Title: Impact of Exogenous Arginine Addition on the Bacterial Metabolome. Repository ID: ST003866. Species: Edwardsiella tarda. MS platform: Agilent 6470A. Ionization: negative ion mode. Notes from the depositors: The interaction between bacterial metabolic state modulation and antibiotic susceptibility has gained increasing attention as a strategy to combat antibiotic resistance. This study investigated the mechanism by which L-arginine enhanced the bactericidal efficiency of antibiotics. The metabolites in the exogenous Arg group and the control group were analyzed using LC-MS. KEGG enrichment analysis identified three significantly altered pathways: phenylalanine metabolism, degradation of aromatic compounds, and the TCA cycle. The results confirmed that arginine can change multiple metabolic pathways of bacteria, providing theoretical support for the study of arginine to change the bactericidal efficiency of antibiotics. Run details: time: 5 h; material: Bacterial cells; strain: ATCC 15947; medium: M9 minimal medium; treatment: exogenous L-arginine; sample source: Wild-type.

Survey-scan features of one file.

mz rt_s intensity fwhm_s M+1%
492.770 34 1.4e6 4 -
475.780 34 1.4e6 3 -
621.710 34 1.4e6 3 -
388.841 34 1.2e6 15 -
265.056 34 1.1e6 4 -
817.579 34 1.1e6 1 48
667.652 34 1.1e6 2 -
656.644 34 1.1e6 1 -
654.646 34 1.0e6 1 -
703.638 34 9.8e5 2 -
420.788 34 9.8e5 1 -
464.820 34 9.1e5 1 -
146.970 34 8.4e5 1 -
601.717 34 8.4e5 3 -
480.809 34 7.5e5 3 -
465.820 34 7.3e5 2 -
770.638 34 6.8e5 2 -
766.644 34 6.7e5 1 -
580.695 34 6.6e5 2 -
480.773 34 6.5e5 6 -
434.804 34 6.2e5 7 -
697.655 34 6.1e5 2 -
734.623 34 6.1e5 3 -
588.691 34 6.0e5 3 -
403.849 34 6.0e5 9 -
769.640 34 5.8e5 1 -
584.695 34 5.4e5 1 -
100.952 34 5.4e5 3 -
318.891 34 5.2e5 3 -
536.750 34 5.0e5 3 -
294.869 34 4.7e5 4 -
599.716 34 2.8e6 3 -
660.709 34 1.9e6 2 -
451.790 34 1.6e6 4 -
496.788 34 1.6e6 3 32
455.786 34 1.2e6 33 -
500.785 34 1.1e6 3 -
341.855 34 8.2e5 3 -
466.794 34 7.5e5 5 -
224.719 34 7.4e5 2 -
534.803 34 6.3e5 3 -
419.802 34 5.8e5 3 -
342.835 34 5.2e5 12 -
441.786 34 1.6e6 3 28
237.061 34 9.3e5 14 -
362.783 34 9.2e5 3 -
312.841 34 9.0e5 8 -
437.813 34 8.4e5 4 -
308.874 34 7.5e5 3 -
497.812 34 6.5e5 1 -
654.677 34 6.5e5 4 -
406.809 34 6.0e5 3 -
667.705 34 5.1e5 3 -
376.890 34 5.0e5 8 -
547.696 34 5.0e5 3 -
374.855 34 4.5e5 4 -
590.687 34 4.1e5 2 -
486.765 34 2.9e6 6 21
615.712 34 1.6e6 3 -
300.831 34 1.5e6 9 -
151.940 34 9.0e5 18 -
402.850 34 7.3e5 8 -
567.726 34 6.6e5 3 -
252.829 34 6.0e5 9 -
716.646 34 5.0e5 2 -
484.769 34 4.6e5 7 -
626.702 34 4.1e5 3 -
103.039 34 4.1e5 29 -
519.778 34 3.4e5 15 -
544.690 35 2.7e6 4 17
398.759 35 1.9e6 7 -
469.781 35 1.8e6 4 -
232.931 35 1.1e6 36 -
304.908 35 8.8e5 12 -
400.756 35 7.8e5 7 -
336.968 35 7.3e5 3 -
437.230 35 6.1e5 5 -
405.848 35 5.7e5 9 -
308.760 35 5.4e5 1 -
457.782 35 5.2e5 3 -
463.767 35 5.0e5 3 -
365.861 35 5.0e5 4 -
339.838 35 4.4e5 13 -
457.762 35 4.0e5 20 -
690.695 35 4.0e5 5 -
349.867 35 2.9e6 13 -
190.938 35 2.6e6 6 -
472.759 35 2.2e6 7 25
320.864 35 1.4e6 8 -
187.941 35 1.3e6 42 -
325.833 35 1.1e6 9 -
350.857 35 9.8e5 4 -
121.950 35 8.8e5 9 -
296.839 35 6.3e5 8 -
126.018 35 4.3e5 52 -
190.946 35 4.3e5 4 -
239.077 35 3.4e5 18 -
171.065 35 3.3e5 37 -
324.834 35 1.3e6 9 -
542.695 35 4.7e5 5 -
521.773 35 1.2e6 23 -
618.764 35 6.4e5 7 -
358.846 35 6.2e5 7 -
471.763 35 5.0e5 6 -
378.868 35 4.2e5 7 -
470.765 35 4.1e5 6 -
566.772 35 3.8e5 7 -
342.814 36 4.6e5 6 -
204.943 37 1.5e6 12 -
376.812 37 5.4e5 10 -
234.954 37 3.4e5 12 -
174.933 37 2.3e6 18 -
170.045 37 5.5e5 289 -
256.920 37 5.5e5 18 -
409.509 37 4.9e5 5 -
466.746 38 6.7e5 9 -
417.854 38 5.5e5 15 -
394.817 38 4.5e5 11 -
288.806 38 3.3e5 8 -
403.555 39 2.7e6 8 30
472.833 39 1.3e6 10 -
190.881 39 1.1e6 4 -
138.906 40 1.5e6 17 -
408.822 40 1.4e6 13 14
190.978 40 1.3e6 6 -
197.889 40 1.1e6 13 -
316.801 40 1.1e6 9 -
190.920 40 1.0e6 5 -
178.903 40 9.3e5 18 -
406.846 40 8.4e5 26 -
430.513 40 7.5e5 19 -
196.884 40 7.4e5 15 -
318.798 40 6.4e5 9 -
126.880 40 1.5e6 25 -
248.887 40 7.0e5 29 -
330.807 40 5.3e5 10 -
181.899 40 3.4e5 13 -
128.877 41 9.7e5 26 -
199.886 41 3.3e5 13 -
179.902 42 4.6e5 33 -
187.860 42 4.0e5 25 -
172.867 42 1.8e6 23 -
430.011 42 1.5e6 25 -
326.903 42 1.2e6 26 -
330.826 42 5.0e5 25 -
188.949 42 3.6e5 15 -
257.920 42 3.2e5 13 -
362.783 44 9.8e5 16 19
100.903 44 3.2e5 5 -
156.029 45 4.3e5 282 -
363.875 45 3.5e5 33 -
235.932 45 3.2e5 10 -
246.863 45 3.4e5 26 -
116.931 46 4.3e5 10 -
364.783 46 3.3e5 24 -
443.757 46 4.8e5 25 -
174.863 46 4.4e5 49 -
290.854 48 2.7e6 26 -
138.859 48 9.1e5 26 -
235.908 48 3.4e5 40 -
294.830 49 7.5e5 25 -
323.872 49 3.7e5 32 -
100.904 49 3.2e5 25 -
234.761 49 5.6e5 23 -
230.766 49 4.5e5 22 -
142.895 49 4.0e5 32 -
280.825 49 3.3e5 25 -
158.892 50 4.6e5 71 -
116.950 50 4.5e5 5 -
295.831 50 3.6e5 27 -
488.475 50 3.4e5 33 -
288.859 50 3.3e5 24 -
357.838 51 6.4e5 33 -
118.931 51 3.5e5 5 -
146.922 52 1.8e6 44 -
291.854 52 4.0e5 26 -
232.763 52 7.8e5 24 -
159.886 52 4.7e5 26 -
116.952 52 3.8e5 3 -
190.979 52 3.8e5 3 -
136.893 54 5.2e5 14 -
297.827 55 1.9e6 32 -
118.926 55 1.3e6 13 -
385.833 55 5.6e5 28 -
194.923 57 2.8e6 44 -
164.894 57 4.9e5 58 -
379.787 57 4.6e5 24 -
523.774 57 4.5e5 26 -
196.921 58 4.1e5 43 -
148.918 59 7.0e5 44 -
116.929 60 2.9e6 8 -
148.938 60 3.4e5 39 -
159.893 63 7.4e5 234 -
161.893 63 4.5e5 175 -
189.850 63 4.1e5 35 -
118.931 63 4.1e5 12 -
500.784 63 7.4e5 26 -
190.888 63 6.6e5 197 -
365.814 63 4.1e5 24 -
308.856 63 3.9e5 23 -
